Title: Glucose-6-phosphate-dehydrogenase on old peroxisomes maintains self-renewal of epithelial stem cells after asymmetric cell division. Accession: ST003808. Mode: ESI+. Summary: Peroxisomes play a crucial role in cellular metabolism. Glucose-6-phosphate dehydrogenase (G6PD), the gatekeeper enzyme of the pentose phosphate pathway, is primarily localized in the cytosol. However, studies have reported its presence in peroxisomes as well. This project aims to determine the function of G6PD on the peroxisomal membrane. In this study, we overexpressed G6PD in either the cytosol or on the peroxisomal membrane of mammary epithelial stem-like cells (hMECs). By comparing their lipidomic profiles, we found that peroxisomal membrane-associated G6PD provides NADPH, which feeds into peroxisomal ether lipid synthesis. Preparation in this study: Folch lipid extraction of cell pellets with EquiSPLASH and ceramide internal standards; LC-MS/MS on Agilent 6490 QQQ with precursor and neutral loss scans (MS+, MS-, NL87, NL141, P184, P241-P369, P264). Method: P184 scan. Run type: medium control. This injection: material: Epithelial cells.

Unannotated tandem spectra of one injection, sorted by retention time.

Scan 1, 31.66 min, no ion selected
strong (>30%): 991.300 969.100 938.300 885.200 863.000 845.600 832.200 779.100 754.000 681.800 628.800 620.100 567.000 544.900 529.700 522.700 500.600 483.200 461.000 407.900

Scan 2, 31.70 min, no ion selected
strong (>30%): 989.200 958.300 936.200 927.400 905.200 843.400 834.900 768.300 746.100 715.300 670.900 648.900 640.100 587.100 531.100 489.800 428.000 410.500 407.400 405.900

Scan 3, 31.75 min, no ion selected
strong (>30%): 996.800 925.400 903.300 872.400 850.300 841.500 819.400 797.200 744.200 669.000 660.300 638.100 607.200 576.300 567.600 554.100 545.300 470.200 439.300 417.100

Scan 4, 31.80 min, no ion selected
strong (>30%): 998.400 959.000 923.300 919.500 914.600 892.400 870.300 839.400 795.200 786.400 742.100 707.100 680.400 658.200 636.100 538.900 508.000 496.700 432.800 424.100

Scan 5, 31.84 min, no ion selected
strong (>30%): 983.300 961.200 946.100 877.200 832.900 815.600 810.900 780.000 735.700 704.800 682.700 651.800 634.400 620.900 545.800 479.400 470.700 457.300 413.100 404.400

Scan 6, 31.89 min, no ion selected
strong (>30%): 950.200 919.400 844.200 822.100 791.200 769.100 760.300 738.200 729.400 716.000 707.300 663.000 601.200 579.100 548.200 517.300 503.900 481.800 473.100 450.900

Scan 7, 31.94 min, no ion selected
strong (>30%): 957.100 904.100 882.000 873.300 820.200 806.800 798.100 789.300 745.000 705.400 669.900 616.900 586.000 528.700 510.800 493.500 479.900 449.000 426.800 405.600

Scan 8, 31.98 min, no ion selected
strong (>30%): 999.300 977.200 968.500 946.300 884.500 862.300 785.200 778.400 703.300 681.100 597.200 579.700 566.300 557.700 544.100 522.000 499.900 491.500 447.000 424.800

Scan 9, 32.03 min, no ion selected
strong (>30%): 988.600 978.800 953.100 900.200 878.000 855.900 825.000 780.700 772.000 749.900 674.700 652.600 643.900 630.500 599.600 577.600 568.800 493.600 413.900 405.200
